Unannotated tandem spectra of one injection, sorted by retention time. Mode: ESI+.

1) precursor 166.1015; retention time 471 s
m/z,I [%]
166.100,100
124.089,95
125.075,7
107.063,5
84.042,5
123.092,4
138.054,4
126.050,4
81.040,3
148.084,3

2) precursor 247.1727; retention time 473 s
m/z,I [%]
124.088,100
247.170,14
148.088,12
206.155,8
152.074,6
219.180,6
179.074,5
221.147,5
125.074,5
107.059,5

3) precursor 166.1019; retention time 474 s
m/z,I [%]
124.088,100
166.099,80
125.083,25
148.089,14
150.067,6
81.042,6
108.000,5
121.974,5
143.998,4
125.054,4

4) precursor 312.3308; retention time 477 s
m/z,I [%]
312.331,100
270.283,11
149.061,10
138.078,7
310.327,7
187.863,7
242.857,7
162.971,7
197.155,6
256.009,6

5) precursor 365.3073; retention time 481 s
m/z,I [%]
365.306,100
203.897,82
305.146,74
184.890,67
233.220,67
82.940,62
252.882,62
267.094,62
213.120,56
249.056,56

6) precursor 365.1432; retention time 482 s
m/z,I [%]
365.142,100
169.032,9
226.962,8
184.890,8
295.095,7
154.140,7
352.109,7
363.240,6
363.181,6
134.063,6

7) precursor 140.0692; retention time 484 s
m/z,I [%]
140.068,100
96.080,22
114.092,6
116.974,5
82.026,5

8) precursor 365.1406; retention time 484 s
m/z,I [%]
365.142,100
363.175,14
318.280,9
340.265,7
82.950,7
220.057,6
135.986,6
308.057,6
138.913,6
167.039,6

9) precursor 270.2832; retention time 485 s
m/z,I [%]
270.280,100
230.143,14
231.133,5
232.944,4
252.270,4
197.084,3
233.078,3
83.084,2
151.115,2
189.116,2

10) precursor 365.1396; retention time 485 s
m/z,I [%]
365.141,100
158.960,22
226.953,17
90.977,15
82.944,10
242.857,10
363.190,10
161.097,9
191.022,9
184.891,9

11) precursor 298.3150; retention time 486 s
m/z,I [%]
298.314,100
184.891,37
257.252,12
83.084,10
205.100,10
280.278,9
165.009,8
152.008,8
241.040,8
252.876,8

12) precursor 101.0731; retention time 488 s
m/z,I [%]
101.071,100
76.932,5
84.034,4

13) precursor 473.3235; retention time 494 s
m/z,I [%]
361.199,100
417.263,82
473.321,79
305.132,50
249.073,33
471.337,30
418.259,17
362.199,16
307.109,12
414.273,10

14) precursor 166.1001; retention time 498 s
m/z,I [%]
166.100,100
124.088,49
148.087,6
125.090,6
84.044,5
149.087,4
83.059,3
107.058,3
110.103,2
125.064,2

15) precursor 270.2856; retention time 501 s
m/z,I [%]
270.284,100
230.149,33
159.085,12
135.005,7
85.100,7
148.094,6
235.046,6
252.055,6
184.885,5
231.146,5

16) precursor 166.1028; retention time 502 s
m/z,I [%]
166.100,100
124.089,99
125.082,13
148.096,7
139.072,5
107.061,5
84.047,5
149.097,5
123.129,4
83.056,3

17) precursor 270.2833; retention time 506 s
m/z,I [%]
270.284,100
230.139,20
123.042,5
244.133,5
102.090,4
231.960,4
255.175,4
235.150,4
189.122,3
268.139,3

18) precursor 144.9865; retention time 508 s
m/z,I [%]
121.967,100
144.985,34
104.047,15
131.961,13
85.040,11

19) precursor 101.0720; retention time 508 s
m/z,I [%]
101.072,100
83.086,12
98.010,3

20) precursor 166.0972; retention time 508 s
m/z,I [%]
166.101,100
124.088,95
125.089,13
148.090,7
81.042,3

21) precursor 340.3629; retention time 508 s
m/z,I [%]
340.363,100
338.115,14
80.949,8
88.076,7
198.047,6
121.071,6
149.072,4
295.203,4
218.077,4
123.070,4

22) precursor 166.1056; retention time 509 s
m/z,I [%]
124.088,100
148.087,11
125.069,10
125.092,10
107.062,9
126.079,6
150.061,5
139.112,4
85.051,4
83.059,4

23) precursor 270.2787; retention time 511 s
m/z,I [%]
270.281,100
230.141,22
148.090,7
174.985,6
98.059,6
166.985,6
148.077,5
168.036,5
228.112,5
189.133,4

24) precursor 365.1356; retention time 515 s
m/z,I [%]
365.134,100
90.977,16
237.137,8
138.054,8
251.045,8
261.083,7
347.328,7
99.093,7
158.959,7
168.035,7

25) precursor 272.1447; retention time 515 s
m/z,I [%]
270.281,100
230.135,63
148.085,23
231.144,23
231.119,19
229.132,16
230.228,16
188.115,15
114.085,14
124.087,13

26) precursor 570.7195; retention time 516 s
m/z,I [%]
570.722,100
117.092,19
186.125,17
215.146,11
568.562,10
244.166,9
568.426,8
81.029,8
106.052,7
184.889,7

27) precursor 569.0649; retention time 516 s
m/z,I [%]
186.124,100
175.129,81
302.210,65
285.248,57
95.087,54
566.576,52
313.275,51
429.282,46
99.080,44
182.900,44

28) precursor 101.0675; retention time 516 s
m/z,I [%]
101.071,100
83.086,13

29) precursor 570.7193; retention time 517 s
m/z,I [%]
570.719,100
81.030,19
247.830,9
568.563,8
137.133,6
123.043,6
567.379,6
269.874,5
175.126,5
90.976,5

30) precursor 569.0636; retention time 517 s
m/z,I [%]
101.100,100
566.568,97
81.034,91
175.141,84
517.724,79
226.962,78
195.974,74
268.967,72
271.203,71
282.272,62

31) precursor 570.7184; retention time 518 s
m/z,I [%]
570.720,100
175.133,13
215.148,11
186.128,9
117.091,6
247.828,5
563.372,5
568.568,4
562.876,4
568.383,3

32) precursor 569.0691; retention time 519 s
m/z,I [%]
226.954,100
117.090,89
233.177,89
175.134,73
273.194,65
186.125,59
87.045,56
430.917,53
563.390,47
81.030,43

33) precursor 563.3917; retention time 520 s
m/z,I [%]
561.326,100
186.122,28
184.885,26
561.382,24
560.383,22
233.173,18
560.519,18
117.091,16
215.154,14
171.146,13

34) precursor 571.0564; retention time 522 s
m/z,I [%]
571.056,100
175.133,16
81.030,11
273.186,11
568.568,9
372.225,7
228.818,7
186.126,7
560.281,6
215.150,6

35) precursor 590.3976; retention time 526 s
m/z,I [%]
590.400,100
587.547,75
588.553,59
117.089,15
184.890,15
305.868,15
588.382,13
215.144,12
587.448,10
157.100,9

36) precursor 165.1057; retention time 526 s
m/z,I [%]
124.086,100
148.089,17
125.082,14
149.087,7
123.093,7
163.092,4
107.064,3

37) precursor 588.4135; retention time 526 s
m/z,I [%]
117.092,100
313.202,66
186.126,64
175.129,51
284.817,51
81.030,46
252.879,41
206.137,38
563.372,38
235.964,35

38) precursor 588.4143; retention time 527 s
m/z,I [%]
117.092,100
175.130,70
233.176,70
215.142,65
291.219,39
565.941,38
352.817,35
331.731,35
458.300,34
487.311,32

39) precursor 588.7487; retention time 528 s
m/z,I [%]
81.028,100
117.090,74
215.143,68
305.882,52
244.166,50
186.123,48
588.744,44
371.236,42
447.291,36
175.129,30

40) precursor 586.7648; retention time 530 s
m/z,I [%]
117.090,100
233.174,80
244.168,55
81.030,49
175.131,49
248.167,47
389.248,47
247.830,42
255.156,42
357.875,37

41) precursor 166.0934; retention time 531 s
m/z,I [%]
124.087,100
107.060,11
125.084,6
148.086,5
125.071,4

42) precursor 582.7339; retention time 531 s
m/z,I [%]
244.165,100
81.030,69
175.140,59
213.981,58
117.093,51
184.888,51
228.822,40
291.216,40
487.317,35
313.776,34

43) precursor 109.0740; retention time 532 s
m/z,I [%]
109.075,100
108.081,13
109.052,7
109.135,5

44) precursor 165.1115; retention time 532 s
m/z,I [%]
124.086,100
165.114,55
125.085,21
83.060,18
107.057,11
81.043,5
110.087,5
124.054,5
148.091,4
123.085,4

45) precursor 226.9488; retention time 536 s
m/z,I [%]
90.976,100
158.963,23
169.066,8
185.068,6
90.950,5
91.979,5
108.991,4
127.978,4
141.000,4

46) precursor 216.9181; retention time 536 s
m/z,I [%]
80.947,100
82.944,42
90.969,29
171.071,28
109.945,24
107.062,22
92.055,21
154.063,18

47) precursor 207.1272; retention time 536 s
m/z,I [%]
207.128,100
165.115,38
148.086,19
150.067,15
179.122,10
124.093,9
149.040,9
122.082,8
164.093,8
189.093,8

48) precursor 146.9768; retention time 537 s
m/z,I [%]
123.964,100
133.967,9
104.045,8
123.943,6
119.975,4
122.962,4
121.966,3
124.968,3

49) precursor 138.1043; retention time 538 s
m/z,I [%]
138.102,100
122.086,9
97.075,5
121.036,5

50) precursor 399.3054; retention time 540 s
m/z,I [%]
184.891,100
397.184,56
284.819,45
151.016,44
302.822,44
190.098,41
381.071,38
249.911,37
166.056,36
190.024,36

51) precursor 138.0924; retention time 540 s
m/z,I [%]
123.084,100
122.080,85
121.072,77

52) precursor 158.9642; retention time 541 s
m/z,I [%]
90.976,100
99.054,7
98.083,4

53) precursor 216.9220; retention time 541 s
m/z,I [%]
80.946,100
135.072,28
134.077,23
161.065,23
148.987,20
90.975,16

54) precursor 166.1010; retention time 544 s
m/z,I [%]
166.098,100
124.086,62
148.087,10
125.080,5
84.045,4
83.056,3
123.088,2
82.029,2
124.155,2

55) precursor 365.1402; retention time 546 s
m/z,I [%]
365.136,100
90.976,20
226.958,16
363.201,10
182.894,8
161.017,7
265.103,7
284.818,7
227.955,7
85.102,6

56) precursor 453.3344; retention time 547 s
m/z,I [%]
453.332,100
187.036,63
205.044,10
158.965,10
451.277,9
190.026,7
218.913,7
184.885,7
189.049,6
89.061,5

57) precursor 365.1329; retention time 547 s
m/z,I [%]
365.135,100
226.953,30
158.964,26
90.979,17
184.889,14
243.100,12
361.879,9
170.029,8
87.977,8
363.204,8

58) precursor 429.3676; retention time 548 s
m/z,I [%]
429.373,100
165.091,40
427.303,34
226.951,22
90.976,15
158.960,7
163.110,6
219.139,6
205.114,6
427.228,6

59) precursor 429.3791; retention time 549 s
m/z,I [%]
427.307,100
165.091,90
429.373,89
226.950,58
90.977,41
158.965,18
166.095,16
427.245,14
163.114,12
205.123,11

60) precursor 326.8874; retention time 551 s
m/z,I [%]
90.976,100
158.963,54
183.062,11
163.078,8
207.128,7
190.020,7
195.095,7
325.170,6
240.970,5
218.070,5

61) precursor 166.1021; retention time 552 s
m/z,I [%]
124.087,100
125.071,6
148.088,6
107.061,5
84.043,5

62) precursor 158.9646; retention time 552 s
m/z,I [%]
90.976,100
101.071,6
143.064,4

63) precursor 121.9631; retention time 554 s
m/z,I [%]
83.060,100
107.062,96
94.064,85

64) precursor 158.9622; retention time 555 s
m/z,I [%]
90.975,100
115.966,8

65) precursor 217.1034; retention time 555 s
m/z,I [%]
217.105,100
90.977,13
80.945,9
158.096,5
171.065,4
201.129,3

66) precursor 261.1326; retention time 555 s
m/z,I [%]
261.130,100
126.031,18
120.987,8
219.139,7
203.117,7
148.006,6
193.084,5
123.939,5
218.093,5
151.104,5

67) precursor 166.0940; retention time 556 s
m/z,I [%]
124.087,100
148.087,15
125.086,14
149.088,9

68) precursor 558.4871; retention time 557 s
m/z,I [%]
558.492,100
515.317,23
556.385,21
216.926,15
284.817,15
87.975,15
323.288,15
391.147,14
226.019,13
88.047,13

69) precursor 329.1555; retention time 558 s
m/z,I [%]
329.156,100
90.976,39
158.964,22
283.149,16
162.920,10
147.897,9
225.121,8
256.136,8
124.091,8
208.123,7

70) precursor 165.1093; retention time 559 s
m/z,I [%]
124.086,100
165.112,49
148.087,12
125.075,9
83.058,5
84.042,4
150.089,4
108.039,4
123.088,3
149.094,3

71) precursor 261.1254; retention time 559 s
m/z,I [%]
95.087,100
91.978,91
244.119,66
201.116,64
159.087,60
126.028,55
124.896,53
145.077,53
132.987,49
195.974,49

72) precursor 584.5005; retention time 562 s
m/z,I [%]
584.508,100
582.367,90
582.872,63
195.970,42
287.189,29
197.112,27
494.906,27
454.946,27
87.978,26
94.040,25

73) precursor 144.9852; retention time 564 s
m/z,I [%]
121.966,100
144.983,18
131.960,10

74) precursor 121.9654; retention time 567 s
m/z,I [%]
121.966,100
107.061,14
118.964,7

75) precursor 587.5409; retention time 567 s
m/z,I [%]
587.544,100
158.964,13
584.406,10
585.065,10
233.030,8
295.897,7
426.904,7
584.074,7
494.907,7
585.481,6

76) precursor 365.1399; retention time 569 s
m/z,I [%]
365.136,100
158.961,22
363.179,12
226.949,11
363.214,10
247.097,9
97.098,5
90.978,4
252.882,4
316.254,4

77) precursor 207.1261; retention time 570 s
m/z,I [%]
207.124,100
165.113,38
166.096,21
124.087,16
148.087,13
166.118,11
189.104,9
192.091,8
149.072,7
165.092,5

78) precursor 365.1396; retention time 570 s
m/z,I [%]
365.136,100
158.961,20
363.182,13
277.050,7
123.114,5
179.070,5
180.074,5
226.946,5
307.147,5
141.089,5

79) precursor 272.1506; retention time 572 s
m/z,I [%]
272.151,100
230.141,62
270.282,27
231.124,14
123.115,8
183.026,8
150.101,7
149.070,7
151.094,7
187.104,7

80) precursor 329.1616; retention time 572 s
m/z,I [%]
329.159,100
90.976,38
137.051,16
207.123,15
124.091,10
149.050,9
162.909,8
327.112,8
165.111,8
190.902,7

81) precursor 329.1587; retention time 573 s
m/z,I [%]
329.156,100
90.978,23
207.123,16
123.040,13
91.978,10
165.123,9
327.187,9
215.107,8
223.951,8
263.962,8

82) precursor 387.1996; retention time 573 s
m/z,I [%]
387.201,100
385.256,18
169.033,17
385.290,17
255.125,10
101.069,9
289.348,8
183.061,7
311.167,7
341.188,7

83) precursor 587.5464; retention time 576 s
m/z,I [%]
587.546,100
585.329,8
233.028,8
523.250,6
450.287,6
584.405,6
293.144,5
585.505,5
420.896,5
248.874,5

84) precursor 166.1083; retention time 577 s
m/z,I [%]
124.086,100
125.075,12
148.087,5
107.062,4

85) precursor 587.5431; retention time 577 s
m/z,I [%]
587.546,100
216.923,10
585.445,7
235.962,7
195.974,6
585.906,6
496.894,5
283.116,5
80.946,5
301.176,5

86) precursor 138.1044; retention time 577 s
m/z,I [%]
138.104,100
109.077,7
135.054,6
110.095,4

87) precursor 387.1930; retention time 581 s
m/z,I [%]
385.254,100
341.191,55
385.192,50
216.924,34
169.035,27
175.135,26
191.011,26
218.051,26
287.088,24
206.100,23

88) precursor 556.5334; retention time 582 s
m/z,I [%]
556.536,100
538.518,99
553.850,75
87.046,62
539.514,53
226.951,51
554.360,47
101.070,41
554.428,38
553.337,35

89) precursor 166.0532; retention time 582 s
m/z,I [%]
124.087,100
125.074,10
125.092,7
107.061,7
148.082,6
123.092,3

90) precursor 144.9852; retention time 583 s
m/z,I [%]
121.966,100
144.983,22
131.961,12
123.961,4
122.968,4

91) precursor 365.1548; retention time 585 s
m/z,I [%]
158.964,100
226.953,70
90.976,63
169.044,25
239.124,18
244.115,17
162.998,17
219.104,17
221.076,15
159.968,14

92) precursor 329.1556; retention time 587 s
m/z,I [%]
329.153,100
90.976,22
207.126,18
197.078,10
195.966,8
95.048,8
263.969,7
311.117,7
174.990,7
179.105,6

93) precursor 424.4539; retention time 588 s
m/z,I [%]
424.451,100
90.975,13
218.915,11
279.155,10
361.210,9
422.228,9
358.962,8
85.031,8
196.085,7
358.079,7

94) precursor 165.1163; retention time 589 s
m/z,I [%]
124.085,100
125.068,17
148.083,15
83.057,15
163.128,9
141.072,8
107.060,8
80.944,6
149.080,6

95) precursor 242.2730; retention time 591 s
m/z,I [%]
195.975,100
158.073,81
226.103,81
107.965,72
151.131,69
152.960,64
198.185,61
213.983,61
173.983,58

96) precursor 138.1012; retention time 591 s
m/z,I [%]
138.103,100
80.045,8
96.082,8
123.080,6
96.054,6
121.090,6

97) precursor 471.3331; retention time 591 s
m/z,I [%]
471.333,100
147.011,16
337.108,15
469.287,11
223.089,9
295.154,9
254.017,9
97.067,8
101.073,8
170.032,8

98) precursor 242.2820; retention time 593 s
m/z,I [%]
242.285,100
213.980,14
107.963,12
226.106,11
87.979,9
133.972,8
149.106,7
159.066,7
172.113,7
184.885,7

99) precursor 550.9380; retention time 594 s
m/z,I [%]
243.936,100
233.026,63
517.278,61
527.604,61
193.091,59
316.012,58
101.071,56
235.964,56
548.449,56
425.219,51

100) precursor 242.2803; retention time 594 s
m/z,I [%]
242.282,100
85.097,20
107.966,16
90.977,12
97.083,10
159.091,8
175.130,8
113.128,8
152.966,7
106.946,7

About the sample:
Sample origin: Homo sapiens
Mass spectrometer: impact
Study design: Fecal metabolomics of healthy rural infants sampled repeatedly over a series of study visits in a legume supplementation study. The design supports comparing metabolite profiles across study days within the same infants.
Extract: ethanol-water (9:1)
Method: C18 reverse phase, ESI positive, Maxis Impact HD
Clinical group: healthy
Material: feces
Time: day 0
Dataset: Malawi Legume Study
